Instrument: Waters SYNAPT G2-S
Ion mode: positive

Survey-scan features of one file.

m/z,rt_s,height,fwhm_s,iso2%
373.0818,23,7.8e3,15,-
383.1570,23,7.4e3,13,-
273.5427,23,6.5e3,9,-
287.1367,23,6.4e3,15,-
273.6150,23,5.9e3,16,-
435.0538,23,5.4e3,9,-
167.9940,23,5.3e3,9,-
274.1247,23,5.3e3,14,-
201.1000,23,5.3e3,20,-
223.0712,23,5.2e3,8,-
209.1175,23,5.0e3,15,-
273.7559,23,4.9e3,13,-
571.2856,23,4.6e3,12,-
723.2981,23,4.6e3,9,-
443.2147,23,4.5e3,5,-
433.0904,23,4.4e3,10,-
367.1265,23,4.3e3,10,-
533.0728,23,4.3e3,6,-
599.2730,23,4.3e3,15,-
301.1175,23,4.2e3,13,-
600.2730,23,4.2e3,8,-
319.1500,23,4.1e3,10,-
259.1056,23,4.1e3,14,-
177.4100,23,4.0e3,10,-
341.1862,23,3.6e3,8,-
137.0603,23,3.5e3,13,-
434.2075,23,3.4e3,7,-
609.2622,23,3.3e3,4,-
303.1460,23,3.1e3,13,-
347.1580,23,3.1e3,10,-
210.9929,23,2.5e3,10,-
273.1576,24,6.8e6,15,1
177.1028,24,4.8e6,10,1
195.1131,24,4.8e6,10,1
335.1356,24,1.4e6,13,2
353.1472,24,1.0e6,10,3
313.1547,24,5.2e5,10,3
149.0714,24,4.9e5,10,18
72.0813,24,3.2e5,10,-
123.0556,24,3.0e5,10,-
523.3250,24,2.2e5,13,6
585.2972,24,1.7e5,10,7
105.0452,24,1.6e5,10,2
665.2932,24,1.3e5,9,10
683.3042,24,1.3e5,8,10
110.0604,24,1.2e5,10,-
124.0396,24,1.1e5,10,-
105.0703,24,9.9e4,13,-
603.3146,24,9.6e4,13,9
106.0291,24,6.5e4,10,-
403.2196,24,6.2e4,10,-
299.1391,24,5.8e4,10,-
138.0553,24,5.8e4,10,-
96.0448,24,5.0e4,10,-
393.1416,24,4.7e4,13,-
395.2328,24,4.5e4,7,-
321.1573,24,4.0e4,13,-
647.2810,24,3.9e4,10,11
371.1600,24,3.8e4,10,-
191.0817,24,3.7e4,10,-
279.0652,24,3.4e4,10,-
403.1149,24,3.4e4,13,-
178.0867,24,2.9e4,10,-
299.1749,24,2.8e4,15,-
259.1417,24,2.2e4,15,-
209.0923,24,1.9e4,13,-
323.1006,24,1.9e4,13,-
159.0921,24,1.7e4,10,-
121.0652,24,1.6e4,13,-
315.1930,24,1.5e4,13,-
403.7204,24,1.5e4,8,-
397.1070,24,1.4e4,10,-
305.0948,24,1.3e4,10,32
257.1837,24,1.1e4,14,-
78.0341,24,1.0e4,9,-
247.0391,24,9.6e3,10,-
270.1489,24,8.4e3,8,-
249.0324,24,8.2e3,13,-
91.0547,24,7.9e3,10,-
389.2042,24,7.9e3,13,-
237.1599,24,7.7e3,13,-
651.2783,24,6.8e3,9,95
273.5505,24,6.8e3,10,-
435.2274,24,6.8e3,6,-
273.5141,24,6.8e3,9,-
426.2226,24,6.7e3,7,-
295.0374,24,6.5e3,10,-
271.1442,24,6.2e3,10,-
273.5926,24,6.1e3,14,-
131.0608,24,6.0e3,10,-
314.0875,24,5.7e3,16,-
177.4288,24,5.3e3,9,-
569.0950,24,5.3e3,13,-
195.4659,24,5.3e3,6,-
273.7486,24,5.2e3,10,-
195.5045,24,5.1e3,10,-
251.1754,24,5.1e3,14,-
273.6680,24,5.1e3,15,-
339.1207,24,5.0e3,10,-
251.1392,24,4.9e3,13,-
